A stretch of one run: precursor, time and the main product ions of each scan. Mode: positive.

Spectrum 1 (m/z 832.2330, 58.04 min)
-----
> 355.0673 <1000>
> 184.0721 <625>
> 299.0598 <444>
> 221.0828 <355>
> 281.0493 <294>
> 285.0078 <270>
> 149.0438 <262>
> 359.0260 <252>
> 239.0932 <185>
> 415.0335 <174>
> 225.0415 <160>
> 341.0153 <139>
> 344.9741 <105>
> 167.0543 <78>
> 400.9824 <65>
> 185.0758 <56>
> 418.9920 <51>
> 429.0849 <42>
> 91.0568 <37>
-----

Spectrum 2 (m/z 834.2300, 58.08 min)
-----
> 184.0720 <1000>
> 285.0075 <223>
> 149.0436 <220>
> 299.0594 <208>
> 221.0826 <171>
> 355.0668 <149>
> 281.0492 <142>
> 225.0411 <114>
> 239.0929 <97>
> 357.0648 <97>
> 359.0259 <93>
> 356.0676 <83>
> 287.0040 <81>
> 344.9728 <79>
> 301.0569 <78>
> 300.0600 <77>
> 286.0075 <68>
> 91.0567 <68>
> 167.0540 <55>
> 361.0237 <52>
> 282.0498 <51>
> 341.0138 <49>
-----

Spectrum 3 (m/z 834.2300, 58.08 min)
-----
> 355.0704 <1000>
> 357.0604 <730>
> 356.0570 <531>
> 281.0367 <272>
> 184.0285 <200>
> 505.1297 <191>
> 474.3904 <145>
> 283.0230 <141>
> 817.0089 <123>
> 431.1037 <122>
> 282.0344 <109>
> 266.9557 <105>
> 429.0868 <97>
> 503.1039 <96>
> 448.3563 <83>
> 504.1273 <76>
> 579.1395 <76>
> 430.0969 <68>
> 221.0484 <51>
> 340.9948 <50>
> 268.9832 <49>
> 747.5532 <44>
-----

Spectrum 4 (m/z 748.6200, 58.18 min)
-----
> 184.0074 <1000>
> 364.2342 <415>
> 385.2559 <151>
> 607.5862 <143>
> 730.5245 <79>
> 185.0007 <69>
> 390.3328 <34>
-----

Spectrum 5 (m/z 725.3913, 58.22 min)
-----
> 364.2541 <1000>
> 365.2771 <795>
> 351.3401 <767>
> 666.5311 <548>
> 708.3905 <468>
> 707.5563 <368>
> 362.2681 <278>
> 361.2534 <245>
> 333.3201 <183>
> 339.9752 <131>
> 601.6154 <55>
> 669.6196 <41>
> 627.6490 <35>
-----

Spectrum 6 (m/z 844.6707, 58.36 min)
-----
> 183.9931 <1000>
> 660.6281 <148>
> 185.0809 <119>
> 827.6821 <73>
> 786.6678 <61>
> 844.6694 <42>
> 787.6397 <37>
> 585.6212 <31>
-----

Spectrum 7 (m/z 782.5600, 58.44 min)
-----
> 723.5249 <1000>
> 184.0298 <394>
> 599.5403 <172>
> 641.6194 <135>
> 392.2957 <59>
> 420.3311 <53>
> 602.6824 <45>
> 724.5596 <40>
> 627.6607 <36>
> 764.6209 <34>
-----

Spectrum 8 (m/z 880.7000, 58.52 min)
-----
> 184.0072 <1000>
> 739.6867 <729>
> 880.7046 <232>
> 738.8510 <80>
> 184.9579 <79>
> 863.5756 <77>
> 621.5481 <62>
> 793.5901 <49>
> 697.7410 <46>
> 862.5644 <44>
> 737.8582 <42>
> 821.6526 <41>
> 607.6139 <40>
> 579.6914 <40>
> 749.7472 <33>
> 592.5559 <32>
-----

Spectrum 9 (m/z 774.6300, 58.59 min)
-----
> 183.9997 <1000>
> 633.6057 <204>
> 757.0309 <111>
> 221.0063 <76>
> 390.2374 <72>
> 295.0366 <66>
> 369.0754 <65>
> 371.0477 <60>
> 731.4991 <40>
> 370.0831 <36>
> 297.0317 <33>
-----

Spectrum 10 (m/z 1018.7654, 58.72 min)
-----
> 1000.8366 <1000>
> 676.7734 <638>
> 933.5603 <625>
> 882.5195 <407>
> 982.6105 <182>
> 658.5702 <161>
> 934.5696 <146>
> 983.5230 <139>
> 904.9125 <138>
> 943.7724 <135>
> 984.2371 <124>
> 951.5865 <119>
> 853.3903 <105>
> 950.7038 <104>
> 847.7620 <103>
> 839.0029 <100>
> 694.6921 <96>
> 1000.0037 <95>
> 734.6678 <91>
> 744.6543 <88>
> 567.1929 <85>
> 835.5966 <85>
-----

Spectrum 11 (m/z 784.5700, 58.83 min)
-----
> 184.0024 <1000>
> 725.5108 <485>
> 392.2780 <260>
> 390.2389 <126>
> 446.3807 <107>
> 393.3318 <104>
> 766.6018 <97>
> 724.4421 <94>
> 643.5692 <92>
> 601.6065 <62>
> 448.3995 <54>
> 599.5698 <41>
> 395.3384 <39>
> 184.9554 <30>
-----

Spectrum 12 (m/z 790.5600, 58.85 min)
-----
> 605.5553 <1000>
> 184.0007 <231>
> 649.5563 <108>
> 184.9813 <36>
-----

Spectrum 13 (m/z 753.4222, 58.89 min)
-----
> 379.3327 <1000>
> 392.2534 <505>
> 393.2502 <464>
> 361.2990 <430>
> 736.4054 <368>
> 735.6735 <269>
> 339.9402 <173>
> 362.2784 <122>
> 364.1998 <98>
> 612.5515 <89>
> 365.2311 <62>
> 709.5868 <62>
> 710.6023 <54>
> 390.2513 <51>
> 697.5859 <41>
> 734.5935 <35>
> 389.2696 <32>
-----

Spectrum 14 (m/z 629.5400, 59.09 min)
-----
> 341.2889 <1000>
> 342.2791 <416>
> 343.2956 <260>
> 345.2273 <221>
> 264.2416 <130>
> 611.6318 <98>
> 271.1899 <90>
> 289.2399 <62>
> 612.5981 <51>
> 267.2377 <48>
> 163.0613 <36>
> 555.5978 <35>
> 346.2865 <33>
> 573.4895 <32>
-----

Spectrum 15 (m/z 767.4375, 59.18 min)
-----
> 393.3679 <1000>
> 626.5397 <641>
> 184.0025 <423>
> 750.5225 <325>
> 375.3398 <317>
> 707.5261 <195>
> 339.9590 <140>
> 749.7694 <119>
> 708.4991 <119>
> 625.5004 <57>
> 711.5769 <46>
> 185.0179 <41>
> 526.3598 <37>
> 723.5544 <36>
> 642.7126 <35>
> 627.6104 <34>
-----

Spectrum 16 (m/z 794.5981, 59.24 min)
-----
> 183.9939 <1000>
> 653.5696 <803>
> 735.5446 <306>
> 614.6260 <271>
> 264.2229 <106>
> 632.6598 <88>
> 523.5574 <69>
> 616.7437 <42>
> 776.6969 <38>
> 521.4332 <31>
> 549.5492 <30>
-----

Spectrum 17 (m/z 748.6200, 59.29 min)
-----
> 184.0180 <1000>
> 364.2394 <698>
> 385.2428 <261>
> 607.5762 <219>
> 730.5539 <140>
> 390.2961 <67>
> 184.9817 <65>
> 748.6158 <35>
> 563.5950 <32>
> 705.6083 <31>
-----

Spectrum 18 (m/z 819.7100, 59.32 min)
-----
> 183.9913 <1000>
> 184.9852 <234>
> 801.6451 <164>
> 634.6036 <119>
> 186.0015 <81>
> 463.2202 <71>
> 760.5347 <62>
> 761.4902 <39>
-----

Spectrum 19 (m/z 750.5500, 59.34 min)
-----
> 364.2353 <1000>
> 390.2571 <709>
> 387.2811 <453>
> 732.5656 <317>
> 392.2903 <246>
> 361.2620 <161>
> 609.5114 <155>
> 184.0104 <155>
> 359.2469 <72>
> 365.2464 <72>
> 184.9950 <58>
> 626.5424 <52>
> 707.5837 <42>
> 366.2389 <35>
-----

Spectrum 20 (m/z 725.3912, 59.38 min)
-----
> 364.2426 <1000>
> 365.2372 <888>
> 666.5127 <771>
> 707.5484 <417>
> 351.3215 <408>
> 362.2701 <291>
> 708.3788 <263>
> 361.2208 <245>
> 333.3136 <118>
> 339.9426 <107>
> 601.6451 <71>
> 627.5264 <70>
> 682.6406 <43>
> 669.5475 <34>
> 542.5216 <33>
-----

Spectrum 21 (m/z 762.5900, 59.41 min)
-----
> 184.0149 <1000>
> 577.5366 <264>
> 184.9988 <218>
> 185.9679 <79>
-----

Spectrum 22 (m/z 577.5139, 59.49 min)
-----
> 577.5056 <1000>
> 265.2184 <329>
> 239.1732 <158>
> 321.2690 <112>
> 247.2344 <71>
> 503.4723 <61>
> 559.5112 <37>
> 237.1658 <26>
> 165.0910 <25>
> 149.1472 <24>
> 137.0986 <23>
> 569.0104 <23>
> 151.1766 <23>
> 135.0385 <22>
> 313.2501 <21>
> 123.0687 <20>
> 221.2249 <20>
> 521.5170 <19>
> 163.1361 <18>
> 267.2957 <16>
> 121.0127 <14>
> 303.2934 <13>
-----

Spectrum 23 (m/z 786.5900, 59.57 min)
-----
> 184.0410 <1000>
> 392.2914 <637>
> 474.3778 <208>
> 395.3511 <200>
> 768.6674 <149>
> 364.2491 <147>
> 420.3445 <127>
> 423.3865 <77>
> 448.3511 <59>
> 645.6337 <41>
-----

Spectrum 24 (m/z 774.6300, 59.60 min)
-----
> 184.0080 <1000>
> 633.6039 <156>
> 390.2550 <106>
> 731.5040 <68>
> 385.2611 <38>
> 184.8882 <31>
-----

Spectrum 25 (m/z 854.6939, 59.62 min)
-----
> 713.6850 <1000>
> 184.0123 <448>
> 796.7197 <111>
> 795.6265 <97>
> 854.7034 <59>
> 655.5726 <52>
> 794.5936 <44>
> 184.9836 <36>
-----

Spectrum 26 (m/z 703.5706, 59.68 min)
-----
> 184.0238 <1000>
> 685.5650 <193>
> 364.2639 <118>
> 365.2302 <106>
> 339.2722 <32>
-----

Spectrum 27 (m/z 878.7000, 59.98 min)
-----
> 878.6990 <1000>
> 184.0721 <628>
-----

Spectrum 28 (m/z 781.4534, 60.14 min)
-----
> 407.3907 <1000>
> 389.3677 <399>
> 764.4375 <241>
> 656.6389 <167>
> 339.9718 <130>
> 657.6691 <97>
> 721.4678 <93>
> 763.7659 <89>
> 392.2763 <69>
> 722.4856 <61>
> 183.9846 <53>
> 640.5914 <44>
> 393.2837 <39>
> 420.3054 <36>
-----

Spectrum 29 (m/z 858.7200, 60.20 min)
-----
> 840.7690 <1000>
> 184.0103 <824>
> 717.6836 <799>
> 815.6202 <395>
> 282.9744 <280>
> 799.6251 <236>
> 673.6395 <226>
> 841.6998 <153>
> 816.6365 <150>
> 599.5879 <149>
> 771.5988 <149>
> 474.4587 <137>
> 678.8002 <114>
> 577.5904 <112>
> 185.0636 <103>
> 696.8006 <102>
> 800.5742 <96>
> 674.5454 <65>
> 675.5912 <60>
> 715.6835 <59>
> 716.7151 <55>
> 208.0506 <49>
-----

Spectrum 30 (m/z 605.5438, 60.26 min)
-----
> 605.5502 <1000>
> 265.1892 <104>
> 267.2041 <42>
> 321.2169 <28>
> 247.1894 <24>
> 531.5159 <20>
> 341.3854 <15>
> 587.5825 <15>
> 266.1880 <10>
> 135.0537 <9>
> 549.5035 <8>
> 249.1971 <7>
> 165.1028 <6>
> 151.1241 <6>
> 137.0536 <5>
> 149.0966 <5>
-----

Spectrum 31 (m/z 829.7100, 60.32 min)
-----
> 184.0203 <1000>
> 811.7548 <215>
> 688.6851 <188>
> 184.8871 <51>
> 771.5242 <50>
> 667.6776 <49>
> 630.6561 <46>
-----

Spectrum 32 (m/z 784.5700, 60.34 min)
-----
> 184.0245 <1000>
> 408.4102 <941>
> 725.5341 <544>
> 390.3851 <437>
> 724.5253 <395>
> 767.4557 <390>
> 410.4192 <285>
> 407.3770 <282>
> 409.4026 <271>
> 392.3959 <180>
> 341.9678 <123>
> 766.8182 <120>
> 391.4133 <81>
> 389.4119 <80>
> 601.5040 <73>
> 600.5129 <68>
> 599.5452 <65>
> 339.8456 <57>
> 643.6156 <46>
> 393.4059 <42>
> 446.3266 <38>
> 723.5064 <37>
-----

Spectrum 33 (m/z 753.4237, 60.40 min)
-----
> 379.3727 <1000>
> 392.2961 <923>
> 393.2823 <853>
> 361.3099 <566>
> 736.3895 <393>
> 735.5953 <351>
> 362.2494 <280>
> 364.2277 <167>
> 339.9576 <152>
> 612.6800 <151>
> 365.2534 <128>
> 390.3044 <89>
> 710.6136 <72>
> 389.2963 <63>
> 709.6167 <62>
> 697.6422 <51>
> 694.5613 <41>
> 734.6927 <38>
> 391.2990 <37>
> 611.9791 <30>
-----

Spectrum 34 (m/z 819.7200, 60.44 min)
-----
> 184.0204 <1000>
> 185.0084 <243>
> 801.7508 <128>
> 634.6221 <105>
> 463.2230 <84>
> 186.0037 <79>
> 695.6226 <68>
> 673.6699 <61>
> 760.6235 <55>
> 678.6566 <34>
-----

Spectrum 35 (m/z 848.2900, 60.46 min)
-----
> 221.0065 <1000>
> 369.0743 <922>
> 295.0445 <852>
> 371.0841 <713>
> 831.3636 <550>
> 370.0671 <487>
> 297.0379 <420>
> 221.9817 <383>
> 206.9470 <377>
> 296.0111 <361>
> 281.0000 <327>
> 222.9981 <298>
> 183.9904 <158>
> 208.9223 <150>
> 577.6159 <150>
> 830.6902 <147>
> 747.5714 <135>
> 281.9856 <128>
> 282.9691 <126>
> 443.0875 <119>
> 445.1511 <110>
> 789.5562 <101>
-----

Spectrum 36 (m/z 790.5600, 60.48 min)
-----
> 605.5926 <1000>
> 184.0242 <266>
> 649.6215 <162>
> 184.9959 <46>
> 606.2777 <36>
> 731.5404 <32>
-----

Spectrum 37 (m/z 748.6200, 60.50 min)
-----
> 183.9880 <1000>
> 364.2311 <817>
> 385.2426 <322>
> 607.5739 <221>
> 730.5544 <152>
> 184.9785 <97>
> 390.3164 <65>
> 563.5652 <41>
> 748.6177 <35>
> 185.9776 <34>
> 705.4838 <34>
-----

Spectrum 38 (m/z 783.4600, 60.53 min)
-----
> 407.4194 <1000>
> 409.4318 <871>
> 408.4197 <637>
> 766.4542 <558>
> 723.5150 <554>
> 389.3995 <376>
> 724.5578 <370>
> 391.4279 <318>
> 184.0327 <253>
> 390.4070 <221>
> 765.7288 <180>
> 341.9984 <150>
> 339.9739 <150>
> 599.5065 <88>
> 340.9978 <78>
> 600.6124 <62>
> 764.8614 <37>
-----

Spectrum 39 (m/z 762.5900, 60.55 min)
-----
> 184.0264 <1000>
> 577.5255 <253>
> 185.0105 <237>
> 621.6371 <96>
> 186.0090 <83>
> 762.5981 <44>
-----

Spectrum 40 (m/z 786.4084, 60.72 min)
-----
> 184.0076 <1000>
> 392.2576 <303>
> 395.3154 <102>
> 448.3378 <93>
> 768.6464 <72>
> 420.3055 <36>
-----

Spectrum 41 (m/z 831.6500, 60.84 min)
-----
> 690.6747 <1000>
> 184.0259 <122>
> 689.8174 <122>
> 691.4615 <41>
-----

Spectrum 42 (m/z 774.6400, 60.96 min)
-----
> 183.9881 <1000>
> 633.5922 <141>
> 390.2304 <132>
> 731.5192 <110>
> 385.2690 <47>
> 756.5685 <37>
-----

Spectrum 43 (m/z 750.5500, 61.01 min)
-----
> 364.2559 <1000>
> 390.2566 <636>
> 387.2880 <454>
> 732.5406 <297>
> 392.2591 <208>
> 361.2594 <156>
> 609.5284 <134>
> 184.0098 <108>
> 359.2568 <66>
> 365.2832 <62>
> 626.6245 <44>
> 707.5464 <43>
> 185.0659 <31>
-----

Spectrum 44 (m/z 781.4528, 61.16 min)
-----
> 407.3901 <1000>
> 389.4055 <351>
> 764.4694 <235>
> 339.9836 <112>
> 763.8362 <84>
> 721.5677 <78>
> 722.6108 <71>
> 656.6865 <46>
> 657.7396 <44>
> 392.3319 <43>
> 640.7078 <33>
-----

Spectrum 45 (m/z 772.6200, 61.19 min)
-----
> 184.0054 <1000>
> 631.5951 <174>
> 729.5188 <111>
> 754.4804 <39>
> 713.5903 <37>
-----

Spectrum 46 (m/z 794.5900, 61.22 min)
-----
> 184.0284 <1000>
> 653.5721 <847>
> 735.5505 <348>
> 614.6600 <109>
> 523.4836 <95>
> 670.7343 <55>
> 264.2589 <51>
> 521.5259 <51>
> 549.5972 <48>
> 738.6620 <44>
> 648.7417 <44>
> 611.6525 <39>
> 776.6218 <38>
> 669.7107 <33>
> 632.7224 <32>
-----

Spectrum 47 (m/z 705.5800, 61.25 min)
-----
> 183.9933 <1000>
> 687.6092 <126>
> 579.3444 <121>
> 184.9902 <65>
-----

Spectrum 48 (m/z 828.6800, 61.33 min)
-----
> 183.9899 <1000>
> 687.6716 <519>
> 629.5764 <342>
> 769.4693 <126>
> 810.7140 <78>
> 643.5900 <56>
> 666.6512 <38>
> 576.4878 <35>
> 184.9477 <34>
-----

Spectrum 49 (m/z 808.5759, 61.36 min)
-----
> 749.5413 <1000>
> 184.0253 <821>
> 625.5203 <206>
> 537.5814 <124>
> 667.6934 <120>
> 628.6720 <113>
> 750.4852 <102>
> 765.6425 <90>
> 448.3441 <83>
> 790.6544 <68>
> 420.3163 <65>
> 549.4484 <55>
> 791.5591 <52>
> 535.5294 <52>
> 623.6038 <51>
> 392.3464 <50>
> 646.7354 <42>
> 389.3317 <33>
> 509.4561 <31>
-----

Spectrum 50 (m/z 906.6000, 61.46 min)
-----
> 184.0200 <1000>
> 847.7097 <287>
> 770.5878 <220>
> 765.8329 <195>
> 821.6842 <172>
> 824.6149 <96>
> 723.8243 <71>
> 782.6859 <70>
> 184.9620 <60>
> 888.7888 <58>
> 646.7425 <49>
> 592.8185 <47>
> 819.6381 <46>
> 761.7653 <41>
> 605.5869 <36>
> 595.4235 <33>
> 661.2950 <32>
> 593.6984 <31>
-----

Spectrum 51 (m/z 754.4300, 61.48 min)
-----
> 695.4690 <1000>
> 392.2730 <779>
> 613.5739 <610>
> 380.3625 <415>
> 736.7102 <339>
> 393.2693 <283>
> 363.2664 <246>
> 394.2714 <206>
> 362.3279 <199>
> 737.5319 <190>
> 571.4700 <182>
> 379.3638 <141>
> 698.5831 <132>
> 361.2986 <111>
> 364.2503 <109>
> 339.9462 <62>
> 391.3636 <61>
> 711.5969 <59>
> 697.5210 <56>
> 183.9851 <53>
> 481.4911 <51>
> 735.8562 <45>
-----

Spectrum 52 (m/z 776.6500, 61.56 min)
-----
> 183.9919 <1000>
> 392.2599 <980>
> 591.5532 <410>
> 385.2422 <345>
> 390.2288 <255>
> 577.5114 <195>
> 758.5682 <191>
> 635.5771 <162>
> 387.2360 <104>
> 184.9990 <77>
> 733.5206 <45>
> 391.2711 <38>
> 652.6267 <36>
-----

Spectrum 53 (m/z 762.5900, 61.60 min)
-----
> 184.0302 <1000>
> 185.0084 <238>
> 621.6073 <209>
> 577.5381 <203>
> 185.9988 <91>
-----

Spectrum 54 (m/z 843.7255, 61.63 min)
-----
> 184.0213 <1000>
> 825.7216 <337>
> 681.7274 <291>
> 505.2445 <133>
> 459.2446 <58>
> 719.6725 <58>
> 680.7838 <46>
> 785.6046 <40>
> 826.6366 <33>
-----

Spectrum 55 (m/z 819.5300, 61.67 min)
-----
> 463.4474 <1000>
> 184.0114 <788>
> 445.4647 <513>
> 802.5396 <143>
> 184.9982 <124>
> 678.6541 <117>
> 321.9676 <115>
> 634.6105 <111>
> 800.7480 <110>
> 695.6560 <107>
> 801.7347 <102>
> 673.6880 <97>
> 759.5743 <90>
> 760.6071 <64>
> 185.9995 <31>
-----

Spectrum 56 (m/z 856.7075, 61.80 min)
-----
> 184.0065 <1000>
> 715.6666 <138>
> 592.4815 <36>
> 601.4888 <33>
> 838.5393 <33>
-----

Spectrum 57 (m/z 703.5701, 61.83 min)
-----
> 184.0178 <1000>
> 685.5657 <174>
> 364.2240 <121>
> 365.2305 <111>
> 340.2469 <33>
-----

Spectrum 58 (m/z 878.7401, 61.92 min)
-----
> 603.5453 <1000>
> 579.4332 <658>
> 819.6286 <261>
> 861.5894 <167>
> 183.9781 <32>
-----

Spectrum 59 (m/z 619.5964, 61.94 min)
-----
> 363.3569 <1000>
> 345.3152 <463>
> 391.3766 <197>
> 619.5876 <115>
> 373.3645 <106>
> 297.2287 <61>
> 233.1697 <52>
> 135.0130 <50>
> 205.1571 <47>
> 163.0728 <45>
> 261.2188 <45>
> 247.1832 <44>
> 151.1364 <43>
> 149.0593 <42>
> 219.1566 <42>
> 601.6334 <40>
> 179.1109 <39>
> 137.0697 <37>
> 275.2011 <37>
> 177.1043 <37>
> 165.0966 <36>
> 281.2495 <31>
-----

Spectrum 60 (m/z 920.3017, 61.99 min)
-----
> 369.0641 <1000>
> 295.0117 <888>
> 220.9793 <662>
> 903.1091 <381>
> 861.5838 <358>
> 280.9547 <315>
> 206.9203 <272>
> 784.5481 <177>
> 443.1450 <155>
> 737.6477 <66>
> 591.1777 <48>
> 517.0514 <39>
> 190.9770 <37>
> 265.0262 <37>
-----

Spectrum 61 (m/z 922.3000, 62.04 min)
-----
> 295.0750 <1000>
> 221.0366 <895>
> 369.0928 <672>
> 371.1513 <588>
> 370.1313 <581>
> 905.3902 <463>
> 222.0474 <453>
> 296.1274 <449>
> 281.1259 <395>
> 207.0565 <379>
> 862.6606 <357>
> 297.1041 <313>
> 863.7839 <241>
> 904.6147 <229>
> 223.0466 <224>
> 282.9960 <198>
> 837.7236 <178>
> 282.0914 <170>
> 208.0775 <144>
> 738.8600 <130>
> 445.2313 <129>
> 191.2469 <99>
-----

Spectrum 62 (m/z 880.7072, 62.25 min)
-----
> 184.0145 <1000>
> 821.7039 <243>
> 739.8228 <193>
> 605.5834 <169>
> 579.5653 <121>
> 621.5176 <98>
> 581.5303 <69>
> 793.6174 <68>
> 604.6719 <62>
> 580.5627 <55>
> 863.6566 <49>
> 578.5113 <48>
> 594.5781 <48>
> 607.6842 <48>
> 286.9855 <45>
> 184.9483 <34>
> 603.6162 <33>
-----

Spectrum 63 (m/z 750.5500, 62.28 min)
-----
> 364.2497 <1000>
> 390.2640 <671>
> 387.2938 <445>
> 732.5668 <322>
> 392.2841 <225>
> 361.2501 <165>
> 609.6129 <134>
> 184.0331 <79>
> 365.2147 <76>
> 359.2227 <50>
> 626.5845 <37>
> 707.5137 <35>
> 266.2732 <30>
-----

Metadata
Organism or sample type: Homo sapiens
Mass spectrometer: LTQ Orbitrap Velos
Preparation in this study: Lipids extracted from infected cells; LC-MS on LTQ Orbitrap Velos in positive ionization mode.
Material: cells
Dose: MOI 5
Strain: 2B4
Method: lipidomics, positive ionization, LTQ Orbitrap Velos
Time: 0 h post-infection
Treatment: icSARS-CoV delta ORF6 mutant infection
Dataset: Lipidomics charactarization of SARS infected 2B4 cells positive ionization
